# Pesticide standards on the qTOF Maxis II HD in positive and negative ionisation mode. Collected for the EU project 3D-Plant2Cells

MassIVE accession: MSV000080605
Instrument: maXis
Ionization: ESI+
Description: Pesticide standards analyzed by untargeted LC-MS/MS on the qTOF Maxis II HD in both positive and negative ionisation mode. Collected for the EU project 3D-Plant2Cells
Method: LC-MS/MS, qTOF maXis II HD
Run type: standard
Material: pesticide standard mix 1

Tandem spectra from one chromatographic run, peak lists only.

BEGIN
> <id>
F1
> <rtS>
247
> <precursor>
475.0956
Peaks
475.0986 999
433.0496 503
252.9721 231
391.0075 147
203.0669 117
270.9775 64
434.0495 54
392.0052 47
150.9603 34
88.0149 34
143.0163 33
161.0239 31
171.0144 30
363.1865 27
313.0358 27
173.0754 26
353.9040 26
120.9641 25
200.9961 24
236.9550 23
385.0464 22
253.9721 21
END

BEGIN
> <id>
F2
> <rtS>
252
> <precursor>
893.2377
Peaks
893.2377 999
313.1656 147
603.2071 144
331.1771 126
561.1538 111
215.0104 88
851.1899 70
150.9612 66
411.1438 62
121.0276 57
641.1298 56
203.0709 48
441.1354 46
230.9867 43
269.1429 42
621.2010 42
604.2084 41
579.1702 38
347.1430 38
367.1075 37
132.9502 31
161.0226 30
303.1281 28
259.1023 25
731.1772 23
222.9757 21
314.1740 21
603.1154 21
517.1392 21
515.1557 20
809.1375 20
115.0774 20
301.1480 19
82.9468 17
143.0103 17
409.1104 17
END

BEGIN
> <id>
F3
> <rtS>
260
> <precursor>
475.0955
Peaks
475.0980 999
433.0504 711
391.0040 300
434.0536 99
203.0681 70
230.9875 62
161.0214 59
270.9809 55
313.0267 47
392.0049 42
252.9710 41
143.0109 34
121.0292 25
150.9600 15
303.0056 14
END

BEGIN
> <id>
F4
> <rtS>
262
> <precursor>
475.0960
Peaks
475.0981 999
433.0507 773
391.0028 351
434.0536 106
230.9881 87
161.0219 71
270.9818 68
203.0688 66
252.9706 45
313.0287 44
392.0072 44
121.0289 38
143.0110 31
303.0042 22
END

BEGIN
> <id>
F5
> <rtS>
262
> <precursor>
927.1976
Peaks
475.0984 999
433.0515 350
476.1003 171
391.0034 153
161.0217 53
203.0688 48
252.9695 47
434.0533 47
477.1014 46
270.9811 45
230.9882 34
143.0111 29
313.0280 26
392.0055 21
END

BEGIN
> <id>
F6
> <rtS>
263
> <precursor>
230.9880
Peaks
121.0299 999
230.9870 206
109.0118 149
122.0384 99
166.9903 82
137.0055 76
216.9716 73
157.0057 57
198.9595 40
138.0090 34
128.9757 33
107.0595 29
172.9828 26
92.0258 24
200.9654 24
138.0356 23
169.1906 22
151.9922 21
120.0181 21
124.0876 21
142.9978 21
190.0982 20
END

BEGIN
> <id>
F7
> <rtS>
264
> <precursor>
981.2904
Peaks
981.2938 999
419.2305 148
401.2170 143
215.0110 140
691.2561 126
649.2152 107
939.2419 78
667.2247 59
402.2184 53
203.0696 50
709.2631 48
435.2031 48
357.1938 41
940.2485 35
375.1891 32
529.1894 32
499.1810 30
692.2489 28
650.2346 26
497.1619 25
677.2435 24
515.1701 23
897.2126 23
691.1943 22
420.2243 21
269.1376 19
437.2440 19
547.2006 19
313.1624 19
409.1025 18
941.2577 18
121.0284 17
436.2159 17
347.1553 17
683.1979 15
603.1956 15
END

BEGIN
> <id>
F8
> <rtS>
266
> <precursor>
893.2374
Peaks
893.2388 999
603.2057 118
331.1729 111
561.1553 105
313.1642 79
215.0110 76
347.1534 72
851.1985 71
203.0672 58
161.0213 42
621.2194 42
579.1719 41
269.1342 39
589.1931 37
441.1314 34
604.2022 33
121.0288 31
332.1775 28
303.1242 25
143.0118 22
411.1317 22
852.2046 20
409.1058 20
230.9948 19
132.9471 18
809.1514 17
150.9578 17
287.1466 15
427.1148 14
731.1751 14
381.1368 14
657.1110 13
805.1987 13
314.1677 13
349.1859 13
580.1678 12
END

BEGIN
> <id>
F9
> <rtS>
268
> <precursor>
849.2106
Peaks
808.0057 999
849.2148 940
559.1815 126
808.9989 125
675.9863 119
215.0108 103
303.1238 97
517.1327 95
807.1722 92
203.0672 81
287.1455 79
269.1341 65
807.8711 59
397.1113 57
230.9871 50
563.9747 49
175.9907 49
245.9395 43
225.1115 41
695.9937 37
299.9344 36
543.9544 36
276.9831 35
121.0265 35
383.0916 34
677.0051 31
317.9323 30
319.9317 30
536.1522 29
143.0102 29
353.0880 25
560.1903 24
411.9422 24
503.1128 24
236.9561 23
72.0229 23
END

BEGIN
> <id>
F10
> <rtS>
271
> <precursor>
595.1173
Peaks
595.1204 999
553.0729 280
372.9914 107
511.0246 80
554.0753 72
252.9698 67
318.9820 60
238.9535 59
358.9781 49
401.0248 21
303.0019 16
200.9938 16
512.0252 14
256.9654 14
143.0099 11
373.9950 11
319.9846 10
270.9797 9
359.9801 8
175.0359 6
555.0742 6
END

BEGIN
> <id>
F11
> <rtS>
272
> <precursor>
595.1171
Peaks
595.1229 999
553.0773 346
511.0229 187
372.9920 148
554.0806 117
252.9732 111
318.9793 109
358.9751 86
238.9531 77
280.9904 39
143.0127 34
303.0061 33
161.0247 32
358.9156 31
270.9735 30
242.8490 27
222.9756 26
213.0495 23
374.9802 21
253.9734 19
359.9816 19
184.8927 19
142.9887 18
480.1236 17
201.9980 17
429.2802 17
559.0631 16
504.7171 16
585.3780 16
569.2578 15
182.9905 15
553.4223 14
323.0752 14
245.0292 14
END

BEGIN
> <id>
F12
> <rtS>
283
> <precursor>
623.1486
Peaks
623.1525 999
581.1052 279
358.9764 150
238.9550 129
401.0238 118
539.0574 96
582.1085 68
318.9839 45
143.0108 40
497.0095 37
256.9654 37
281.0031 24
540.0596 19
402.0280 17
359.9793 17
303.0063 14
583.1073 10
161.0220 9
203.0682 9
319.9873 8
239.9576 7
200.9960 7
498.0136 7
END

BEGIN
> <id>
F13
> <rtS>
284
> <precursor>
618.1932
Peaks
318.9838 999
303.0064 579
336.9940 128
200.9955 127
319.9868 107
304.0092 61
379.0426 59
216.9721 31
320.9818 27
219.0066 25
END

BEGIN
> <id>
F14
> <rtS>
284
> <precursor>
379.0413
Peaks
318.9836 999
303.0077 430
200.9947 405
138.9941 330
157.0058 315
319.9866 159
216.9725 135
154.9718 89
304.0106 56
135.9996 48
182.9846 44
219.0050 39
92.0259 33
138.0292 31
172.9824 30
198.9608 30
139.9983 30
166.9853 28
275.0047 24
175.0152 24
93.0292 23
END

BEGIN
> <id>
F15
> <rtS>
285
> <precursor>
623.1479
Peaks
623.1528 999
581.1046 304
358.9763 192
238.9546 168
401.0243 140
539.0563 120
318.9839 78
582.1096 67
256.9658 58
143.0108 57
497.0087 54
281.0030 29
359.9773 26
540.0610 22
402.0246 18
239.9579 18
303.0075 15
583.1035 14
161.0226 12
200.9950 11
319.9843 10
498.0139 9
203.0666 7
376.9877 7
360.9734 6
343.0001 6
171.0132 6
541.0569 6
END

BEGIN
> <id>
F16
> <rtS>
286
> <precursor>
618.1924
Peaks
318.9838 999
303.0054 588
200.9959 261
319.9877 109
379.0418 84
336.9942 82
198.9578 46
320.9744 40
202.0018 39
370.9618 35
322.9577 33
337.9906 32
184.8989 32
275.0128 31
346.2773 29
184.8731 27
END

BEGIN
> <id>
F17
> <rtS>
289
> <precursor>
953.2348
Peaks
953.2410 999
215.0100 238
238.9551 159
515.1487 122
473.1018 102
121.0307 97
230.9891 88
259.1003 85
516.1570 62
203.0684 61
256.9648 59
339.0686 57
353.0807 55
441.0832 52
321.0503 51
569.0527 49
731.1054 42
200.9958 33
162.9588 33
912.1745 32
318.9827 31
242.9902 31
243.1209 30
459.0852 30
911.1951 29
302.9998 28
323.0819 26
611.0957 26
663.1957 25
277.1076 24
475.0724 21
150.9572 21
280.9998 21
592.5848 20
689.0763 20
133.0879 17
END

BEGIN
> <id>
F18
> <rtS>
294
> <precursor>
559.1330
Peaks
559.1349 999
184.8877 13
557.1093 12
223.0652 10
420.8030 10
527.1764 10
439.0921 10
224.0715 10
286.0076 8
142.9335 8
474.8021 8
END

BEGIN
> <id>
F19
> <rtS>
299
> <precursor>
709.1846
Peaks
709.1886 999
667.1424 214
238.9548 81
625.0959 80
358.9760 61
668.1467 53
445.0145 52
583.0480 45
401.0236 43
487.0615 31
256.9648 26
402.9678 24
318.9837 21
626.0977 20
143.0116 18
281.0009 14
540.9987 13
669.1443 10
324.9937 10
446.0200 9
584.0508 9
343.0032 9
359.9818 8
402.0260 8
691.6048 8
239.9585 7
362.9717 7
379.3151 7
488.0647 7
282.9430 5
403.9692 5
END

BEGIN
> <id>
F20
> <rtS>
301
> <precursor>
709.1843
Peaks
709.1886 999
667.1421 227
238.9550 184
625.0958 125
445.0149 115
691.6034 101
358.9767 101
379.3187 96
583.0469 95
256.9639 93
401.0241 60
668.1454 60
402.9675 51
318.9816 50
143.0115 48
487.0613 47
281.0017 39
321.3286 29
540.9924 25
626.0966 25
362.9722 24
584.0572 20
380.3205 20
692.6060 19
303.0125 19
446.0108 17
324.9921 17
669.1433 17
359.9803 17
343.0020 16
161.0238 15
360.9757 15
693.5999 13
239.9574 12
205.0088 12
667.0230 12
END

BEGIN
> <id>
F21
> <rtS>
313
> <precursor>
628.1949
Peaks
225.0436 999
299.0626 891
355.0711 819
285.0111 645
371.1030 523
223.0646 488
91.0576 278
300.0615 211
226.0439 208
359.0310 190
356.0724 186
73.0469 178
167.0557 172
149.0464 156
429.0925 143
372.1042 127
281.0513 123
286.0102 123
224.0639 113
283.0323 112
266.9981 101
207.0335 93
445.1157 85
227.0418 77
268.9778 77
297.0819 74
301.0610 68
373.0906 65
303.0197 61
355.0134 58
360.0293 54
343.0003 48
341.0207 44
357.0609 43
430.0916 38
298.0797 37
END

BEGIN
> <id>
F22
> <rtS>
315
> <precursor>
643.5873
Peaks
171.0140 999
643.5912 811
153.0045 465
391.3091 420
155.0192 403
137.0086 356
121.0138 212
392.3101 97
172.0127 78
139.0267 48
625.5836 44
154.0023 43
156.0216 41
138.0116 31
118.9992 29
173.0060 27
156.9984 25
189.0239 25
389.2994 23
END

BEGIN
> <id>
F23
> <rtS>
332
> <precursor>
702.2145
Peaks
355.0712 999
299.0633 928
225.0437 814
371.1029 704
285.0103 626
223.0642 607
359.0301 416
429.0906 410
91.0574 314
167.0559 268
445.1226 255
73.0463 250
300.0630 237
356.0718 220
281.0518 185
297.0827 184
149.0455 134
372.1042 131
226.0450 116
286.0118 113
430.0924 107
360.0303 99
267.0003 93
301.0616 93
446.1243 91
341.0211 88
373.0922 88
283.0317 79
224.0652 69
357.0678 68
227.0398 50
303.0217 49
431.0894 45
361.0264 43
287.0096 41
239.0961 41
END

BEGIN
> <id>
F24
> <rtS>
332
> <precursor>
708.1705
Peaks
708.1740 999
691.6061 42
379.3149 40
692.6066 18
380.3201 11
91.0579 10
358.0706 9
301.0600 8
299.0654 8
321.3281 7
288.0136 7
268.9963 7
357.0723 7
171.0127 7
361.0295 6
227.0431 6
168.0591 6
287.0088 5
225.0611 5
169.0574 5
END

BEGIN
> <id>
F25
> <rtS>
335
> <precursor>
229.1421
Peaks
229.1441 999
124.9841 356
142.9926 323
211.1270 282
153.0479 161
167.0632 126
108.0441 120
148.0862 93
170.9749 89
154.0482 70
200.9750 69
78.9950 55
150.0741 45
133.0677 45
198.0781 43
125.0732 42
154.9695 42
121.0298 42
132.1073 41
96.0640 40
109.0124 38
212.1075 38
162.0903 37
149.0596 34
188.9778 34
188.1167 31
155.0572 29
END

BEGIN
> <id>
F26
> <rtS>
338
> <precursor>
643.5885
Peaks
171.0148 999
643.5930 837
391.3094 447
155.0197 432
153.0051 402
137.0093 298
121.0132 194
392.3106 118
172.0140 98
139.0250 67
156.0188 61
154.0036 61
173.0155 56
122.0133 40
138.0090 38
625.5784 35
156.9985 33
138.9900 27
393.3111 24
END

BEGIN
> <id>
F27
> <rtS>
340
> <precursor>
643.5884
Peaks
171.0144 999
643.5925 703
391.3081 363
155.0192 345
153.0040 300
137.0080 296
121.0137 162
172.0148 78
392.3112 69
139.0245 58
156.0199 45
154.0050 41
625.5845 34
173.0139 32
626.5869 31
122.0139 24
138.0057 22
END

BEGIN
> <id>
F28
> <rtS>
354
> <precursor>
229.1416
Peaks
229.1421 999
124.9823 478
211.1269 434
142.9930 419
167.0651 255
148.0861 166
189.1125 105
153.0454 94
108.0422 84
212.1281 84
88.0175 75
168.0719 71
172.0920 70
123.9959 66
78.9924 62
121.0326 60
142.9684 57
170.9694 55
156.9559 50
155.0629 50
124.9563 49
186.0647 48
128.9592 46
94.0578 44
86.0369 43
136.8691 42
93.0108 42
143.0798 42
136.0444 41
160.9871 41
147.0788 41
156.0790 39
153.1411 39
119.9736 37
145.0173 34
158.0585 33
END

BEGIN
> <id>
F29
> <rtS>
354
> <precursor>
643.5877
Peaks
643.5928 999
171.0144 982
153.0047 446
137.0092 379
391.3058 351
155.0192 312
121.0126 189
172.0139 96
392.3097 95
156.9971 53
391.2641 43
156.0234 37
139.0248 36
122.0123 32
173.0146 32
625.5728 30
138.0044 25
407.3006 24
154.0037 23
373.2925 22
138.9869 21
END

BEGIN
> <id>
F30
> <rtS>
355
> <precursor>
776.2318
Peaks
299.0630 999
355.0715 752
225.0436 685
285.0112 552
371.1030 453
359.0307 366
223.0648 360
91.0578 325
73.0472 279
167.0567 273
429.0912 239
356.0721 202
300.0650 190
149.0457 161
445.1195 153
226.0458 137
297.0837 130
286.0103 119
281.0514 119
360.0275 107
301.0618 92
283.0300 87
430.0902 79
266.9987 76
341.0214 74
372.1056 74
503.1113 58
357.0722 57
373.0966 53
207.0309 50
224.0638 50
239.0938 47
303.0208 45
92.0583 45
415.0419 41
287.0096 40
END

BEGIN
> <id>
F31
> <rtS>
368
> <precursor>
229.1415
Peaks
229.1422 999
211.1250 420
142.9926 354
124.9823 315
148.0898 154
153.0506 139
167.0627 132
168.0690 77
93.0589 69
93.0093 60
80.0425 55
95.0602 54
159.0789 49
108.0411 45
147.0943 44
98.9529 39
107.0643 37
198.9689 36
156.9552 35
128.9623 34
146.0758 32
120.9654 31
141.0473 30
122.0734 29
212.1333 28
130.0534 28
133.9739 27
END

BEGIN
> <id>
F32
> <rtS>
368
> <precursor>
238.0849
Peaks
127.0171 999
72.0429 524
112.0760 277
193.0267 165
113.0011 131
109.0079 120
154.1494 66
124.0881 65
152.0871 58
70.0654 55
97.0772 53
158.0975 52
END

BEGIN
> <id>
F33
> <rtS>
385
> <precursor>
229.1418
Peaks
229.1420 999
211.1269 443
167.0644 228
154.0569 207
148.0889 128
153.1405 88
119.9694 86
153.0506 85
124.9859 75
95.0620 74
108.0457 54
168.0546 50
118.9670 50
120.9666 49
133.0797 47
93.0600 43
129.0521 36
137.9933 31
80.0513 30
145.0772 28
75.0254 27
105.0486 26
155.9720 26
END

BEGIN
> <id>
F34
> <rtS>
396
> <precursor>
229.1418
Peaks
229.1417 999
211.1263 377
167.0655 222
153.0483 204
148.0874 173
124.9833 91
108.0435 89
168.0703 88
211.0854 64
134.8448 44
170.0762 42
160.0879 41
201.1045 34
158.1042 34
92.8599 33
111.0248 33
110.8832 33
130.9799 32
186.1094 31
80.0511 28
169.0763 28
185.0781 27
159.0921 27
124.0703 27
172.0330 27
END

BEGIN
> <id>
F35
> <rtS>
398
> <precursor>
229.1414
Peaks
229.1410 999
211.1268 548
167.0636 141
95.0594 91
148.0848 88
168.0729 80
153.0475 78
154.0558 45
189.1059 43
172.0974 41
130.0629 40
105.0385 36
160.1004 34
107.0595 33
108.0459 30
114.0559 27
212.1294 26
93.0583 25
96.9492 24
187.1212 23
124.9834 22
111.0838 22
130.9501 22
169.0487 20
END

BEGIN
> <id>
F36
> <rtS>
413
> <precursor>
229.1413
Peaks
229.1412 999
211.1277 479
153.0488 168
167.0637 125
148.0874 79
168.0710 77
154.0570 73
212.1299 67
118.9673 48
131.0581 42
95.0620 35
93.0584 33
107.0610 27
108.0429 27
187.1211 25
118.0539 24
146.9568 22
156.0284 21
80.0534 21
119.9688 21
145.0838 20
202.0917 20
95.0443 20
END

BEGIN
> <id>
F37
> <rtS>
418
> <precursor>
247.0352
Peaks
124.0872 999
205.1084 160
148.0900 113
172.1056 65
194.2392 57
117.9651 50
187.1157 49
105.0247 46
83.0628 43
END

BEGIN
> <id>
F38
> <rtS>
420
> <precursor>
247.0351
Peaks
124.0872 999
148.0879 331
247.0382 288
165.1132 109
134.9638 81
206.1407 80
163.0942 79
136.0879 70
138.1339 56
134.0726 53
107.0487 48
205.1475 48
92.0472 46
139.1117 46
107.0731 45
120.0787 45
END

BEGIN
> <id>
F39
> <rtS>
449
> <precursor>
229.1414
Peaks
229.1432 999
211.1283 306
148.0887 146
95.0632 146
153.0505 115
153.1348 94
167.0636 84
168.0739 75
189.1088 68
154.0600 65
212.1156 50
120.9651 47
108.0485 47
93.0030 44
124.9838 40
109.0276 34
106.0524 29
79.0544 28
109.0803 27
132.0889 27
129.9536 26
181.0841 25
END

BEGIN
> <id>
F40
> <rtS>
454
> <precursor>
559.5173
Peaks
559.5208 999
559.3868 109
559.1414 14
559.3022 8
END

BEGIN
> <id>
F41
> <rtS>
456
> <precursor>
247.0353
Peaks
124.0878 999
247.0347 301
205.1095 165
83.0597 97
120.0816 70
148.0871 66
188.0981 52
163.0952 50
219.0975 49
123.0654 43
70.0649 41
END

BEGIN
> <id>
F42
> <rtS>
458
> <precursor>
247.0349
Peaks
124.0880 999
107.0594 114
149.0940 92
188.1188 84
148.0886 83
165.1076 77
130.0422 67
87.9643 63
146.0759 62
163.0997 53
174.1031 51
END
